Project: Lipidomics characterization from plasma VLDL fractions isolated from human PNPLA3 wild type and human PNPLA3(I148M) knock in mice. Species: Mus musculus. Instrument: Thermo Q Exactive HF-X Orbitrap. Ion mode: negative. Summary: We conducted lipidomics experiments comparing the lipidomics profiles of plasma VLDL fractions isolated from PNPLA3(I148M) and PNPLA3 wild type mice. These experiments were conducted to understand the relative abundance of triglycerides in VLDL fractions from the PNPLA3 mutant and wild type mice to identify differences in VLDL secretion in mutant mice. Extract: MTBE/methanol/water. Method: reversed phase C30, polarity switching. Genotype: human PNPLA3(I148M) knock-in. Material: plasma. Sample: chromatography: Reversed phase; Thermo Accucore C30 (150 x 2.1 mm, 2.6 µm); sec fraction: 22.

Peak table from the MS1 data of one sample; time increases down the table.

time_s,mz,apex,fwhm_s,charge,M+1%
462,460.8919,6.3e4,6,-,-
463,299.0982,7.6e4,8,-,-
463,384.9487,7.5e4,27,-,-
464,247.7948,9.4e4,85,-,-
464,249.1195,8.5e4,24,-,-
464,396.8918,6.8e4,18,-,-
464,686.7913,5.8e4,13,-,-
464,504.8776,5.4e4,8,-,-
465,838.9489,7.6e4,26,-,-
466,573.8914,9.7e4,23,-,-
466,249.2139,9.4e4,10,-,-
466,357.0639,5.7e4,7,-,-
466,626.8558,5.7e4,10,-,-
467,372.1137,6.4e4,5,-,-
467,602.9161,6.0e4,10,-,-
468,346.9972,6.6e4,12,-,-
468,508.8687,5.5e4,9,-,-
469,201.0989,8.1e4,27,-,-
469,600.9196,6.2e4,10,-,-
470,256.9553,8.1e4,5,-,-
470,692.7809,5.5e4,13,-,-
470,538.8380,5.1e4,6,-,-
474,343.1243,9.6e4,41,-,-
474,244.1139,7.0e4,37,-,-
475,548.9485,6.5e4,6,-,-
475,357.1169,5.5e4,9,-,-
476,285.9092,5.5e4,6,-,-
476,486.9524,5.2e4,14,-,-
477,572.8220,5.4e4,6,-,-
477,262.9896,9.2e4,51,-,-
477,508.8932,7.0e4,22,-,-
477,301.5254,5.7e4,14,-,-
478,249.2142,1.0e5,11,-,-
478,249.9639,8.0e4,7,-,-
479,224.9728,1.2e5,25,-,-
479,226.9656,1.2e5,16,-,-
479,367.1349,6.3e4,17,-,-
479,666.8448,5.9e4,12,-,-
483,844.9486,6.7e4,14,-,-
483,506.8726,5.6e4,9,-,-
484,212.9649,7.9e4,43,-,-
484,212.9878,5.7e4,4,-,-
485,236.9299,1.2e5,4,-,-
485,210.8839,9.7e4,22,-,-
485,632.8828,6.8e4,10,-,-
486,573.8917,6.7e4,19,-,-
487,690.7840,7.4e4,8,-,-
489,256.9555,8.5e4,26,-,-
490,456.8985,6.7e4,8,-,-
492,248.8285,8.8e4,21,-,-
492,638.8128,7.8e4,25,-,-
493,486.9519,6.0e4,4,-,-
493,239.0672,5.2e4,7,-,-
493,249.2194,6.3e4,6,-,-
495,248.7307,1.1e5,23,-,-
495,378.9324,7.0e4,12,-,-
495,346.8846,5.9e4,20,-,-
496,224.9766,1.3e5,13,-,-
496,466.9448,7.3e4,33,-,-
496,586.8378,6.1e4,35,-,-
496,202.9180,5.6e4,6,-,-
497,248.9495,2.2e5,24,-,-
497,330.1120,8.1e4,5,-,-
497,372.1276,7.0e4,21,-,-
498,201.0989,8.7e4,56,-,-
498,666.8447,6.4e4,10,-,-
500,353.9549,6.5e4,32,-,-
500,311.0478,5.3e4,6,-,-
500,576.8830,7.2e4,32,-,-
500,556.8724,5.6e4,4,-,-
500,632.8838,5.4e4,11,-,-
500,399.9601,5.2e4,8,-,-
501,621.8686,9.3e4,7,-,-
501,443.1511,7.3e4,10,-,-
501,582.8830,5.9e4,28,-,-
501,688.9584,5.7e4,10,-,-
501,844.9497,5.6e4,16,-,-
501,636.8774,5.3e4,5,-,-
502,372.1141,8.2e4,55,-,-
502,773.6428,7.6e4,21,-,-
502,458.8945,7.2e4,22,-,-
502,346.9974,7.0e4,20,-,-
504,249.9639,1.0e5,10,-,-
504,548.9483,7.2e4,13,-,-
504,299.0982,6.3e4,13,-,-
504,480.9609,6.0e4,9,-,-
504,235.9192,5.7e4,6,-,-
504,506.8725,5.4e4,7,-,-
505,231.0483,6.2e4,12,-,-
506,249.0097,1.5e5,19,-,-
506,668.8418,6.9e4,10,-,-
506,357.1168,5.6e4,13,-,-
508,224.9725,1.3e5,4,-,-
508,251.0918,1.2e5,45,-,-
508,838.9487,8.3e4,47,-,-
509,508.8941,6.0e4,27,-,-
509,736.5861,5.3e4,19,-,-
510,244.1139,8.8e4,26,-,-
512,249.1182,8.3e4,29,-,-
513,330.1119,6.1e4,9,-,-
515,325.1845,8.9e4,26,-,-
515,372.1277,6.7e4,11,-,-
515,522.9102,5.0e4,11,-,-
516,248.8266,9.1e4,17,-,-
516,424.8887,7.1e4,58,-,-
516,245.9890,6.8e4,13,-,-
516,250.9807,6.4e4,12,-,-
517,588.8353,6.4e4,35,-,-
518,514.9216,7.0e4,38,-,-
519,224.9754,1.2e5,12,-,-
519,301.5250,5.7e4,24,-,-
520,590.8978,5.7e4,11,-,-
521,311.0479,6.6e4,9,-,-
521,540.9242,6.6e4,13,-,-
522,343.1241,8.8e4,10,-,-
523,280.0900,6.7e4,12,-,-
523,249.2194,6.4e4,14,-,-
523,346.9974,6.2e4,8,-,-
524,576.8828,5.8e4,26,-,-
525,248.7307,1.4e5,19,-,-
525,219.0983,5.5e4,15,-,-
525,393.9434,5.3e4,8,-,-
525,668.8431,5.2e4,4,-,-
527,248.9368,1.4e5,9,-,-
527,243.0605,1.2e5,49,-,-
527,636.8775,5.5e4,9,-,-
528,210.8839,2.2e5,5,-,-
528,249.1167,9.0e4,16,-,-
528,245.9891,8.5e4,8,-,-
529,550.8807,9.5e4,14,-,-
529,242.1766,9.0e4,96,-,-
529,466.9449,8.2e4,13,-,-
529,634.8811,5.8e4,12,-,-
529,287.0986,5.4e4,9,-,-
530,616.8710,6.9e4,8,-,-
530,325.1845,6.9e4,19,-,-
531,224.9735,1.3e5,13,-,-
531,844.9481,7.6e4,9,-,-
532,492.8555,6.9e4,10,-,-
532,212.9648,5.7e4,14,-,-
533,756.9471,7.0e4,6,-,-
534,353.9548,9.0e4,12,-,-
535,500.9067,7.6e4,47,-,-
535,590.8983,6.0e4,11,-,-
537,250.9805,7.1e4,6,-,-
537,384.9487,7.1e4,73,-,-
538,299.0979,6.0e4,11,-,-
540,249.2137,1.1e5,18,-,-
540,367.1353,7.7e4,19,-,-
540,301.5253,6.1e4,12,-,-
541,248.8267,9.6e4,19,-,-
542,586.8377,6.8e4,10,-,-
543,224.9715,1.3e5,8,-,-
543,212.9649,6.9e4,16,-,-
544,303.9140,7.7e4,5,-,-
546,735.5820,5.4e4,9,-,-
546,540.8574,8.8e4,8,-,-
546,376.0681,7.8e4,66,-,-
546,814.6017,7.1e4,23,-,-
546,542.8543,6.9e4,17,-,-
546,690.7826,6.7e4,7,-,-
548,582.9086,8.6e4,19,-,-
548,466.9450,8.1e4,13,-,-
548,249.9639,7.8e4,4,-,-
548,244.1139,6.9e4,42,-,-
549,343.1242,6.5e4,24,-,-
550,582.8816,7.6e4,10,-,-
552,304.9145,7.8e4,17,-,-
552,590.8976,6.2e4,13,-,-
553,227.0284,6.1e4,10,-,-
554,249.0234,1.9e5,39,-,-
554,514.8938,1.0e5,35,-,-
554,243.0604,8.0e4,26,-,-
554,756.9447,7.0e4,11,-,-
554,317.0965,6.5e4,11,-,-
554,280.0899,6.1e4,9,-,-
555,458.8945,6.0e4,14,-,-
555,396.8915,5.2e4,6,-,-
556,242.1766,9.6e4,32,-,-
556,534.9314,6.9e4,25,-,-
557,369.8787,8.1e4,12,-,-
557,610.8429,7.1e4,11,-,-
557,301.5252,7.0e4,6,-,-
559,245.9892,8.4e4,16,-,-
560,372.1140,9.2e4,33,-,-
560,642.8075,7.3e4,23,-,-
561,343.1241,5.3e4,5,-,-
562,588.8354,5.4e4,8,-,-
562,208.0494,5.1e4,4,-,-
563,376.0681,7.3e4,42,-,-
563,640.8105,6.3e4,7,-,-
563,658.8197,5.7e4,6,-,-
564,415.9253,7.3e4,6,-,-
564,231.0484,5.9e4,12,-,-
564,576.8828,5.9e4,5,-,-
565,330.1121,8.0e4,10,-,-
565,280.0902,6.4e4,4,-,-
565,317.0970,5.9e4,11,-,-
566,325.1845,8.3e4,18,-,-
566,540.9244,5.6e4,5,-,-
567,814.6015,7.3e4,18,-,-
567,256.9554,6.5e4,9,-,-
568,248.8284,9.0e4,24,-,-
568,590.8978,8.6e4,9,-,-
569,362.9417,7.0e4,14,-,-
569,357.1168,5.4e4,4,-,-
569,466.9449,9.4e4,28,-,-
569,668.8426,6.9e4,11,-,-
570,247.7946,7.8e4,53,-,-
570,301.5251,6.3e4,26,-,-
571,299.0981,8.6e4,22,-,-
571,472.9361,8.2e4,28,-,-
571,634.8810,5.8e4,12,-,-
572,640.8098,8.4e4,5,-,-
573,610.8431,1.1e5,8,-,-
574,534.9315,8.5e4,14,-,-
574,343.1243,6.9e4,13,-,-
574,415.9253,6.8e4,10,-,-
575,638.8122,5.1e4,7,-,-
576,250.9806,1.1e5,33,-,-
576,235.9194,7.8e4,5,-,-
577,224.9738,1.5e5,50,-,-
577,384.9485,8.0e4,12,-,-
577,249.2139,1.0e5,10,-,-
577,359.1083,1.0e5,63,-,-
578,208.0726,9.0e4,240,-,-
578,267.0680,7.6e4,13,-,-
579,244.1140,7.2e4,4,-,-
580,582.9090,8.2e4,12,-,-
580,249.9641,8.1e4,15,-,-
580,245.9890,7.2e4,10,-,-
580,514.9218,6.5e4,35,-,-
581,262.9897,9.0e4,80,-,-
581,212.9649,8.7e4,32,-,-
582,237.0757,8.4e4,15,-,-
582,280.0900,6.5e4,12,-,-
582,590.8977,5.3e4,9,-,-
583,640.8102,7.0e4,27,-,-
585,367.1354,7.6e4,16,-,-
585,294.1795,5.7e4,8,-,-
585,210.8839,1.9e5,4,-,-
585,248.9374,1.3e5,9,-,-
585,369.8787,1.0e5,17,-,-
585,424.8889,6.6e4,18,-,-
585,253.1450,6.0e4,12,-,-
586,248.8265,8.7e4,35,-,-
586,735.5825,7.8e4,6,-,-
586,756.9450,6.0e4,5,-,-
586,304.9145,5.4e4,16,-,-
587,330.1120,8.8e4,25,-,-
587,316.9614,5.0e4,7,-,-
589,582.9091,6.9e4,18,-,-
589,440.8897,5.6e4,18,-,-
590,534.9310,5.3e4,4,-,-
591,248.7301,1.5e5,35,-,-
591,249.2141,9.2e4,8,-,-
591,642.8077,6.5e4,12,-,-
592,568.8927,9.1e4,28,-,-
592,357.0645,7.4e4,5,-,-
592,610.8428,7.1e4,24,-,-
592,542.8538,5.5e4,7,-,-
593,552.9427,7.7e4,33,-,-
593,362.8761,6.1e4,8,-,-
593,301.5279,6.4e4,6,-,-
594,652.8286,1.2e5,21,-,-
594,249.9638,9.5e4,11,-,-
595,201.0989,9.0e4,108,-,-
595,550.9455,8.6e4,10,-,-
596,357.1161,6.4e4,12,-,-
597,248.8296,9.4e4,13,-,-
598,458.8950,7.3e4,18,-,-
599,331.9731,1.6e5,17,-,-
600,242.1766,1.0e5,14,-,-
600,590.8981,7.1e4,6,-,-
601,248.9373,1.3e5,10,-,-
602,814.6010,6.2e4,7,-,-
603,369.8783,7.4e4,11,-,-
603,304.9145,6.9e4,11,-,-
603,362.8764,5.4e4,13,-,-
604,353.9547,9.3e4,32,-,-
604,249.2141,8.3e4,28,-,-
604,343.1242,6.0e4,19,-,-
606,247.7949,9.9e4,12,-,-
606,250.1602,9.4e4,11,-,-
607,446.9064,1.4e5,79,-,-
607,249.9631,8.7e4,14,-,-
607,838.9485,8.7e4,24,-,-
607,455.4112,5.8e4,11,-,-
607,443.1507,5.4e4,15,-,-
608,230.0415,6.6e4,56,-,-
608,466.9448,5.7e4,16,-,-
608,249.1185,9.5e4,78,-,-
608,456.8977,7.1e4,11,-,-
608,610.8431,5.1e4,7,-,-
610,550.8806,8.9e4,58,-,-
611,484.9554,6.3e4,10,-,-
612,658.8200,5.9e4,5,-,-
613,384.9485,7.3e4,33,-,-
613,253.1446,7.0e4,6,-,-
613,492.8558,5.9e4,6,-,-
615,362.9415,6.8e4,19,-,-
616,346.9975,1.0e5,10,-,-
616,304.9145,8.0e4,24,-,-
616,245.9890,7.8e4,16,-,-
616,500.9069,7.0e4,5,-,-
617,702.5882,1.6e5,34,-,-
617,652.8287,7.7e4,33,-,-
618,248.8292,9.8e4,24,-,-
618,735.5822,6.7e4,17,-,-
618,582.8825,6.3e4,30,-,-
618,231.0482,5.0e4,12,-,-
619,769.5724,1.3e5,45,-,-
619,243.0605,9.7e4,25,-,-
619,642.8073,9.7e4,20,-,-
619,458.8947,7.7e4,11,-,-
619,287.0693,6.1e4,8,-,-
620,249.9636,9.5e4,20,-,-
621,681.6153,8.7e4,12,-,-
621,237.0757,6.3e4,27,-,-
622,250.9806,9.4e4,16,-,-
622,212.9650,6.7e4,18,-,-
623,247.7945,9.0e4,18,-,-
623,726.6456,7.5e4,31,-,-
623,514.9216,7.1e4,7,-,-
624,838.9484,7.4e4,11,-,-
625,249.9639,8.9e4,13,-,-
626,236.9299,9.9e4,32,-,-
628,458.8948,7.0e4,10,-,-
629,245.9891,7.7e4,13,-,-
629,362.8761,5.9e4,12,-,-
630,845.5901,1.5e5,10,1,52
630,357.0644,5.9e4,29,-,-
630,602.8541,5.4e4,6,-,-
631,330.1121,8.1e4,6,-,-
631,301.5264,5.4e4,11,-,-
631,253.1450,6.6e4,23,-,-
632,311.1692,9.3e4,105,-,-
632,552.9426,8.2e4,28,-,-
632,372.1272,5.9e4,9,-,-
633,294.9540,7.5e4,8,-,-
633,414.9854,6.0e4,8,-,-
634,250.9806,7.3e4,14,-,-
635,745.5528,2.1e5,7,1,41
635,568.8930,9.3e4,30,-,-
635,249.9639,9.3e4,10,-,-
635,534.9312,8.0e4,11,-,-
637,236.9298,1.1e5,30,-,-
637,262.9897,8.8e4,25,-,-
637,325.1845,7.5e4,17,-,-
638,840.9460,5.6e4,7,-,-
638,556.8725,5.2e4,4,-,-
639,376.0678,7.3e4,8,-,-
639,237.0757,6.9e4,7,-,-
639,466.9443,6.7e4,7,-,-
641,582.8820,7.6e4,7,-,-
641,357.1167,7.5e4,14,-,-
642,343.1241,7.4e4,39,-,-
642,658.8196,7.4e4,9,-,-
643,735.5821,1.0e5,33,-,-
643,346.9974,7.3e4,18,-,-
644,250.1608,1.0e5,36,-,-
645,247.7947,9.9e4,176,-,-
645,287.0698,5.9e4,11,-,-
646,550.9452,1.0e5,19,-,-
646,249.0103,1.4e5,11,-,-
646,249.2142,1.1e5,13,-,-
646,208.0726,8.9e4,44,-,-
646,466.9447,5.3e4,8,-,-
647,727.6005,9.5e4,33,-,-
647,472.9366,5.8e4,9,-,-
649,237.0757,6.4e4,7,-,-
651,301.5268,6.1e4,9,-,-
652,838.9489,9.0e4,28,-,-
652,652.8288,8.1e4,19,-,-
652,357.1164,7.4e4,6,-,-
652,253.1451,7.3e4,7,-,-
652,230.0414,6.2e4,18,-,-
653,290.1197,6.6e4,11,-,-
653,219.0984,5.6e4,6,-,-
653,231.0487,5.1e4,6,-,-
654,540.8578,1.2e5,39,-,-
654,248.8296,1.1e5,24,-,-
654,250.9807,1.0e5,10,-,-
654,212.9649,7.0e4,24,-,-
655,330.1120,8.4e4,16,-,-
655,602.8540,7.6e4,14,-,-
655,353.9547,7.2e4,12,-,-
655,287.0986,6.7e4,9,-,-
655,874.5605,5.9e4,10,-,-
655,285.9094,5.8e4,5,-,-
656,845.5898,1.4e5,11,-,-
656,243.0605,7.4e4,19,-,-
657,208.0726,6.9e4,18,-,-
657,294.9540,6.5e4,7,-,-
658,500.9068,7.7e4,34,-,-
658,280.0899,6.1e4,11,-,-
659,824.5467,7.8e4,5,-,-
659,658.8197,7.5e4,19,-,-
660,249.1175,1.0e5,83,-,-
661,249.9637,9.4e4,9,-,-
